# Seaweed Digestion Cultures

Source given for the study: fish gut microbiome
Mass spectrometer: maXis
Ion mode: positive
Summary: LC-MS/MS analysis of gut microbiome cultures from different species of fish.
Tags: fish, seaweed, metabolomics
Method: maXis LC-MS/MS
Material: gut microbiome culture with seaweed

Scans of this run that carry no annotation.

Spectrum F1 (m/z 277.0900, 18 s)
136.932 : 100; 98.976 : 44; 277.090 : 33; 154.940 : 29; 192.883 : 22; 176.911 : 20; 124.991 : 19; 118.921 : 16; 220.876 : 16; 84.961 : 15

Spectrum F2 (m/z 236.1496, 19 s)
236.149 : 100; 136.929 : 21; 192.881 : 13; 154.941 : 11; 98.976 : 11; 144.102 : 7; 118.921 : 6; 84.960 : 4; 228.903 : 4; 149.022 : 4

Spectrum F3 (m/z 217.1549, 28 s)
136.929 : 100; 154.937 : 48; 84.960 : 36; 217.154 : 27; 118.920 : 23; 172.946 : 21; 158.929 : 17; 210.891 : 16; 192.880 : 16; 112.922 : 15

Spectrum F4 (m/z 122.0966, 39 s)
105.070 : 100; 103.055 : 86; 77.039 : 56; 79.055 : 38; 105.045 : 33; 95.049 : 15; 106.074 : 12; 104.059 : 7; 78.044 : 6; 106.049 : 5

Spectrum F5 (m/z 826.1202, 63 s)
622.028 : 100; 188.071 : 37; 205.098 : 14; 623.027 : 14; 189.074 : 4; 227.079 : 3; 624.041 : 2; 644.007 : 2; 747.014 : 2; 146.064 : 2

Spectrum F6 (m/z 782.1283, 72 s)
144.081 : 100; 161.107 : 22; 622.027 : 19; 145.084 : 14; 623.037 : 2; 162.110 : 2; 143.073 : 1

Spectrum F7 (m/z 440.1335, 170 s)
244.214 : 100; 440.137 : 30; 282.017 : 22; 438.132 : 20; 280.017 : 19; 114.102 : 19; 156.114 : 14; 245.216 : 14; 213.952 : 12; 227.187 : 9

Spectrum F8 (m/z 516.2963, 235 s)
333.063 : 100; 513.270 : 23; 385.050 : 22; 367.040 : 19; 335.238 : 19; 209.076 : 17; 126.022 : 17; 133.088 : 16; 349.026 : 15; 195.100 : 11

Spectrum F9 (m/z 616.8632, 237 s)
540.007 : 100; 477.988 : 40; 393.971 : 37; 558.018 : 32; 133.087 : 27; 455.986 : 25; 475.988 : 23; 413.972 : 15; 89.060 : 14; 415.973 : 12

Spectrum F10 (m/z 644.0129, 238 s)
641.355 : 100; 641.856 : 72; 642.358 : 36; 644.007 : 3; 274.912 : 2; 588.250 : 1

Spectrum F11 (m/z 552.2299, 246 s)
552.230 : 100; 397.311 : 52; 398.314 : 27; 379.298 : 24; 148.004 : 17; 518.254 : 16; 534.218 : 15; 536.266 : 14; 380.303 : 13; 251.179 : 12

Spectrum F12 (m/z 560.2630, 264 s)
560.263 : 100; 337.253 : 3; 506.229 : 2; 558.247 : 2; 557.250 : 2; 137.062 : 2; 507.233 : 1; 123.044 : 1; 435.246 : 1; 554.251 : 1

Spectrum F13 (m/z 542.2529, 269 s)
542.252 : 100; 539.245 : 2; 123.042 : 1; 540.225 : 1; 524.235 : 1; 351.175 : 1; 371.181 : 1; 236.142 : 1; 267.121 : 1

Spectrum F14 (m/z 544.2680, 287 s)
544.269 : 100; 209.078 : 8; 462.323 : 4; 461.323 : 4; 542.247 : 4; 80.946 : 3

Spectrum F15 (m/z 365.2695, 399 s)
365.268 : 100; 193.085 : 12; 363.186 : 9; 347.264 : 8; 293.139 : 7; 119.087 : 7; 263.202 : 5

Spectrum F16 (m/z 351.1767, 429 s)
179.143 : 100; 123.080 : 24; 349.272 : 19; 293.136 : 15; 180.146 : 15; 351.178 : 8; 131.085 : 6; 235.094 : 5; 179.070 : 5; 237.103 : 5

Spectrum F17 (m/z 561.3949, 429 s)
561.398 : 100; 209.080 : 5; 258.824 : 5; 245.114 : 4

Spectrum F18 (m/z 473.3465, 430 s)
473.345 : 100; 197.076 : 3; 393.241 : 2

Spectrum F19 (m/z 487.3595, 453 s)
487.362 : 100; 375.173 : 21; 319.110 : 15; 263.046 : 7; 376.175 : 5; 431.235 : 3; 320.116 : 2; 264.050 : 1; 123.043 : 1; 195.099 : 1

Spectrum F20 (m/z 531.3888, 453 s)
531.387 : 100; 375.177 : 3; 200.951 : 3; 209.075 : 3; 181.083 : 2; 471.309 : 2

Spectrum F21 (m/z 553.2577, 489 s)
553.257 : 100; 550.634 : 14; 349.209 : 11; 551.253 : 6; 123.042 : 6; 551.630 : 5; 419.179 : 5; 195.099 : 4; 350.218 : 3; 197.078 : 3

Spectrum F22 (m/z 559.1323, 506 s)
559.131 : 100; 123.042 : 3; 223.064 : 3; 557.421 : 2; 301.057 : 1; 90.979 : 1; 237.104 : 1; 226.952 : 1; 200.955 : 1; 557.287 : 1

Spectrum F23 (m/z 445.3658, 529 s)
445.365 : 100; 443.343 : 14; 197.079 : 7; 137.055 : 6; 369.186 : 5; 193.085 : 5; 253.147 : 5; 123.043 : 4; 221.113 : 4; 345.191 : 4

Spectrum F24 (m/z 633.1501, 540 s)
633.150 : 100; 356.068 : 2; 357.068 : 1; 211.097 : 1; 223.061 : 1; 158.964 : 1; 195.100 : 1; 221.117 : 1; 299.066 : 1; 494.493 : 1

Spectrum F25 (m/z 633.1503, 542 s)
633.150 : 100; 226.952 : 7; 216.922 : 6; 351.181 : 5; 237.111 : 5; 195.099 : 5; 197.079 : 5; 631.487 : 5; 265.107 : 5; 193.082 : 5

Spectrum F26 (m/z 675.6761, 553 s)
184.073 : 100; 338.342 : 79; 339.346 : 22; 321.316 : 18; 303.304 : 9; 185.076 : 8; 322.317 : 5; 149.133 : 5; 135.118 : 4; 254.249 : 4

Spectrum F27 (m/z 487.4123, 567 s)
487.412 : 100; 158.964 : 22; 123.042 : 21; 319.149 : 16; 485.393 : 16; 375.211 : 15; 226.953 : 14; 193.083 : 12; 137.058 : 12; 216.925 : 10

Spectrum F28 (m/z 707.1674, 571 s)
707.169 : 100; 211.095 : 4; 237.107 : 4; 123.042 : 3; 216.924 : 3; 209.078 : 2; 197.077 : 2; 195.099 : 2; 367.177 : 2; 251.092 : 2

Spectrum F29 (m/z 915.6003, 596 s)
915.601 : 100; 123.042 : 3; 216.925 : 2; 211.096 : 2; 181.085 : 2; 311.149 : 2; 226.950 : 2; 295.150 : 2; 293.139 : 2; 237.108 : 2

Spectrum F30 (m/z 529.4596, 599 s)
529.457 : 100; 527.442 : 19; 123.043 : 9; 197.077 : 8; 137.056 : 5; 237.108 : 5; 209.080 : 5; 80.949 : 5; 200.950 : 5; 251.127 : 4

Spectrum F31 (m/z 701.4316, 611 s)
701.430 : 100; 123.042 : 16; 237.110 : 11; 197.078 : 10; 223.094 : 8; 698.980 : 7; 137.057 : 7; 295.153 : 7; 253.106 : 6; 698.581 : 6

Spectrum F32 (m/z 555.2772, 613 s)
123.041 : 100; 181.085 : 60; 237.111 : 45; 555.277 : 45; 553.284 : 38; 216.923 : 37; 267.122 : 37; 193.085 : 35; 195.100 : 35; 552.632 : 34

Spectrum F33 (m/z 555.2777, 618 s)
123.042 : 100; 553.283 : 72; 237.110 : 66; 197.078 : 56; 181.083 : 55; 158.964 : 48; 235.131 : 46; 251.127 : 43; 137.058 : 42; 179.069 : 40

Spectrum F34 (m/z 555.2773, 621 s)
237.110 : 100; 123.042 : 85; 193.083 : 65; 553.283 : 58; 181.084 : 44; 295.153 : 42; 195.100 : 41; 197.079 : 41; 552.633 : 40; 226.952 : 36

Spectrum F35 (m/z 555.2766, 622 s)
123.042 : 100; 237.109 : 84; 137.058 : 52; 195.102 : 51; 552.636 : 50; 216.922 : 38; 293.135 : 38; 553.279 : 35; 555.274 : 34; 197.078 : 33

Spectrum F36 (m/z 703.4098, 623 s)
671.383 : 100; 672.388 : 46; 703.409 : 40; 645.365 : 13; 483.230 : 11; 673.389 : 10; 685.401 : 9; 197.078 : 9; 701.426 : 9; 123.042 : 8

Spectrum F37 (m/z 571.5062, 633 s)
571.506 : 100; 123.042 : 31; 195.100 : 18; 197.079 : 17; 569.488 : 15; 295.154 : 14; 237.109 : 14; 251.126 : 10; 209.079 : 10; 267.123 : 10

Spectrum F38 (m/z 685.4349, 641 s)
685.437 : 100; 683.630 : 37; 216.924 : 26; 226.952 : 20; 123.042 : 20; 237.110 : 17; 181.084 : 13; 251.127 : 13; 179.068 : 12; 195.098 : 12

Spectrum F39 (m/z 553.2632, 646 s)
550.629 : 100; 551.634 : 51; 237.112 : 14; 123.042 : 12; 251.127 : 9; 193.083 : 8; 293.135 : 8; 195.099 : 7; 295.152 : 7; 197.079 : 7

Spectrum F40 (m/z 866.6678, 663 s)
866.668 : 100; 226.952 : 2; 216.921 : 1; 197.080 : 1; 237.112 : 1; 295.156 : 1; 808.629 : 1; 181.083 : 1; 367.174 : 1; 209.076 : 1

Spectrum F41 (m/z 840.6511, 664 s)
840.653 : 100; 664.623 : 10; 226.952 : 9; 682.636 : 7; 282.279 : 5; 665.627 : 3; 237.111 : 3; 123.042 : 3; 181.084 : 3; 300.292 : 2

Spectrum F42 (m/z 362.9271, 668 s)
90.977 : 100; 158.964 : 51; 226.952 : 28; 361.264 : 16; 361.146 : 15; 307.154 : 14; 307.115 : 14; 361.231 : 13; 295.116 : 13; 193.084 : 11

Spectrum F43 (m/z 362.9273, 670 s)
90.978 : 100; 158.965 : 71; 305.136 : 27; 307.151 : 27; 226.950 : 24; 295.116 : 22; 237.108 : 20; 361.151 : 19; 361.271 : 18; 179.072 : 16

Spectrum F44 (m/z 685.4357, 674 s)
685.436 : 100

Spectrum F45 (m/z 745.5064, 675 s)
83.061 : 100; 685.435 : 28; 226.950 : 19; 200.953 : 15; 686.434 : 9; 743.601 : 8; 137.057 : 7; 216.922 : 7; 84.064 : 6; 742.675 : 5

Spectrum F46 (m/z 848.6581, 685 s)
848.657 : 100; 226.952 : 1; 123.043 : 1; 484.328 : 1

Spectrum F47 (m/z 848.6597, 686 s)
848.659 : 100; 226.951 : 2; 181.083 : 1; 137.058 : 1; 237.110 : 1; 123.043 : 1; 211.096 : 1; 197.081 : 1; 235.135 : 1; 311.149 : 1

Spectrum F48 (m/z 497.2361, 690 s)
158.964 : 100; 226.952 : 48; 90.978 : 47; 237.111 : 41; 123.042 : 39; 181.083 : 35; 495.256 : 23; 209.078 : 18; 267.118 : 17; 163.075 : 16

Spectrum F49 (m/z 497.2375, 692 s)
158.964 : 100; 226.953 : 52; 123.043 : 47; 90.978 : 46; 237.110 : 28; 179.068 : 21; 181.083 : 21; 137.058 : 21; 251.123 : 20; 193.084 : 20

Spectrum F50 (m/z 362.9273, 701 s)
90.977 : 100; 158.965 : 37; 226.952 : 24; 179.069 : 14; 305.136 : 11; 193.086 : 10; 237.112 : 10; 361.157 : 10; 123.042 : 9; 221.117 : 7

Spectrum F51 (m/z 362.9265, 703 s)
90.977 : 100; 158.964 : 40; 226.951 : 18; 179.067 : 11; 361.272 : 11; 123.041 : 9; 307.152 : 9; 193.085 : 9; 361.161 : 7; 361.202 : 7

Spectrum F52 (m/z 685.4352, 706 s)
685.435 : 100; 683.634 : 13; 123.042 : 12; 251.126 : 7; 197.078 : 6; 181.083 : 6; 226.953 : 5; 195.099 : 5; 179.068 : 4; 193.082 : 4

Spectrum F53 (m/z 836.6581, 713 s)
836.658 : 100; 226.951 : 10; 362.923 : 3; 430.911 : 2; 158.964 : 1; 137.059 : 1; 197.076 : 1; 181.084 : 1; 195.098 : 1; 211.094 : 1

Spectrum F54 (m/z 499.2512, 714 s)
158.965 : 100; 226.950 : 64; 90.978 : 51; 237.111 : 41; 123.042 : 30; 181.082 : 23; 137.056 : 20; 162.998 : 19; 195.097 : 16; 295.154 : 15

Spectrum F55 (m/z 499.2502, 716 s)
158.965 : 100; 226.951 : 75; 90.977 : 55; 123.042 : 42; 237.110 : 27; 162.996 : 20; 253.103 : 19; 195.098 : 19; 223.093 : 18; 209.077 : 18

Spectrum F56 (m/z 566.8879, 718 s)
226.951 : 100; 158.964 : 52; 90.977 : 24; 181.084 : 12; 295.151 : 12; 193.084 : 11; 237.109 : 10; 123.043 : 8; 267.121 : 7; 265.105 : 7

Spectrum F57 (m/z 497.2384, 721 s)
158.965 : 100; 226.952 : 80; 237.109 : 44; 90.977 : 43; 123.042 : 42; 179.066 : 23; 251.128 : 22; 295.153 : 22; 181.085 : 21; 495.253 : 21

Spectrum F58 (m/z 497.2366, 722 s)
158.964 : 100; 226.953 : 65; 90.978 : 46; 181.083 : 32; 123.042 : 31; 179.068 : 30; 237.109 : 26; 137.059 : 25; 495.245 : 24; 251.128 : 23

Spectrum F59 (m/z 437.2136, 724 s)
435.225 : 100; 123.040 : 76; 237.112 : 53; 162.998 : 48; 179.067 : 48; 235.096 : 47; 193.082 : 41; 251.130 : 41; 137.059 : 39; 195.099 : 38

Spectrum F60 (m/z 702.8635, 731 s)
226.952 : 100; 158.964 : 22; 362.927 : 16; 430.912 : 6; 90.977 : 5; 294.940 : 4; 227.955 : 3; 228.957 : 2; 498.898 : 1; 363.931 : 1
